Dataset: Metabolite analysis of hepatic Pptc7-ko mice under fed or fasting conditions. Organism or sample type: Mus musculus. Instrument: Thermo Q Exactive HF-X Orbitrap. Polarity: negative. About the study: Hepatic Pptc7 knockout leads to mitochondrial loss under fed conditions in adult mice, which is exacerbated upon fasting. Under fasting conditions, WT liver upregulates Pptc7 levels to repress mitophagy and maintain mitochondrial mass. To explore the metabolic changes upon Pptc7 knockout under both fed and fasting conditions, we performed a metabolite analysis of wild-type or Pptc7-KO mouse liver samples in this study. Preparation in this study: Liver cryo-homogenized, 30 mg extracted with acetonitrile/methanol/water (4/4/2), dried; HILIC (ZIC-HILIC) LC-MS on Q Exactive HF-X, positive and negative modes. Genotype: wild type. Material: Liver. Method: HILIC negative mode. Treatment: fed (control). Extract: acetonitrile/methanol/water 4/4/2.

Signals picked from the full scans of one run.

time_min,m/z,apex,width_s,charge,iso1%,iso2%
14.22,124.006,7.4e5,114,-,-,-
14.22,324.083,7.2e5,5,-,-,-
14.22,337.898,7.2e5,164,-,-,-
14.22,246.020,6.9e5,6,-,-,-
14.22,234.914,6.7e5,9,-,-,-
14.22,613.901,6.1e5,6,1,35,-
14.22,245.054,5.9e5,7,-,-,-
14.22,82.953,5.3e6,420,-,-,-
14.22,96.969,2.5e6,17,-,-,-
14.22,416.045,6.3e5,6,-,-,-
14.23,236.953,2.4e6,511,1,19,-
14.24,237.950,1.7e6,501,-,-,-
14.24,194.905,1.2e6,94,-,-,-
14.24,356.024,9.7e5,6,-,-,-
14.25,91.029,1.3e6,42,-,-,-
14.28,172.997,8.1e5,10,-,-,-
14.31,396.864,8.3e5,301,-,-,-
14.33,154.966,8.4e5,12,-,-,-
14.39,87.008,5.9e5,43,-,-,-
14.40,154.964,8.8e5,5,-,-,-
14.41,140.985,1.4e6,19,-,-,-
14.45,76.969,1.4e6,44,-,-,-
14.45,91.029,1.1e6,3,-,-,-
14.46,136.935,7.8e5,14,-,-,-
14.47,96.969,2.1e6,25,-,-,-
14.49,136.935,7.9e5,4,-,-,-
14.49,96.976,8.7e5,51,-,-,-
14.55,172.999,8.0e5,33,-,-,-
14.56,74.024,6.7e5,164,-,-,-
14.57,155.035,9.2e5,29,-,-,-
14.59,91.029,1.3e6,11,-,-,-
14.59,134.046,1.2e6,20,-,-,-
14.59,136.935,7.1e5,5,-,-,-
14.60,136.990,2.7e6,36,-,-,-
14.63,140.985,1.2e6,3,-,-,-
14.71,95.979,1.5e6,54,-,-,-
14.76,96.969,1.7e6,3,-,-,-
14.79,172.914,7.3e5,24,-,-,-
14.80,154.964,8.0e5,23,-,-,-
14.87,91.029,1.2e6,23,1,10,-
14.89,76.969,1.2e6,4,-,-,-
14.94,120.037,1.3e6,31,-,-,-
14.95,294.895,6.8e5,8,-,-,-
15.02,76.969,1.3e6,32,-,-,-
15.02,96.959,6.0e5,252,-,-,-
15.03,451.874,8.9e5,254,-,-,-
15.04,172.916,8.4e5,42,-,-,-
15.05,140.985,1.3e6,13,-,-,-
15.06,91.029,1.2e6,6,-,-,-
15.09,95.979,1.5e6,32,-,-,-
15.10,469.885,3.5e6,451,-,-,-
15.10,471.882,8.0e5,332,-,-,-
15.10,136.935,7.7e5,34,-,-,-
15.11,84.950,1.8e6,62,-,-,-
15.12,155.946,3.0e6,468,-,-,-
15.13,140.985,1.4e6,6,-,-,-
15.13,124.006,7.4e5,11,-,-,-
15.13,115.039,6.2e5,115,-,-,-
15.18,172.999,8.3e5,10,-,-,-
15.25,140.985,1.4e6,9,-,-,-
15.28,690.711,8.9e5,73,-,-,-
15.31,120.037,1.3e6,18,-,-,-
15.31,172.997,7.0e5,17,-,-,-
15.35,136.935,7.5e5,13,-,-,-
15.41,95.979,1.5e6,17,-,-,-
15.41,91.029,1.2e6,19,-,-,-
15.45,154.967,9.1e5,11,-,-,-
15.49,124.006,7.6e5,57,-,-,-
15.50,136.990,2.8e6,34,-,-,-
15.50,156.943,2.0e6,464,-,-,-
15.51,136.935,7.9e5,8,-,-,-
15.52,154.876,3.2e6,49,-,-,-
15.52,128.034,8.7e5,34,-,-,-
15.52,155.128,8.4e5,8,-,-,-
15.53,393.904,1.8e6,510,-,-,-
15.56,414.821,1.4e6,327,-,-,-
15.59,689.713,8.1e5,166,-,-,-
15.60,172.998,8.3e5,6,-,-,-
15.65,154.967,7.7e5,8,-,-,-
15.66,140.985,1.5e6,8,-,-,-
15.67,373.897,1.7e6,318,-,-,-
15.70,91.029,1.2e6,20,-,-,-
15.72,87.008,6.4e5,76,-,-,-
15.74,214.913,8.8e5,392,-,-,-
15.75,136.935,7.1e5,5,-,-,-
15.76,136.990,2.6e6,8,-,-,-
15.76,128.034,1.1e6,132,-,-,-
15.76,276.931,6.2e5,507,-,-,-
15.80,155.038,7.9e5,18,-,-,-
15.82,76.969,1.3e6,28,-,-,-
15.82,295.920,1.2e6,298,-,-,-
15.82,295.887,1.2e6,335,-,-,-
15.83,75.008,7.7e5,148,-,-,-
15.86,274.880,2.1e6,492,-,-,-
15.86,140.985,1.4e6,7,-,-,-
15.86,154.965,9.4e5,18,-,-,-
15.91,172.914,7.8e5,9,-,-,-
15.95,88.039,1.3e6,13,-,-,-
15.95,136.935,7.4e5,13,-,-,-
15.96,630.744,1.5e6,218,-,-,-
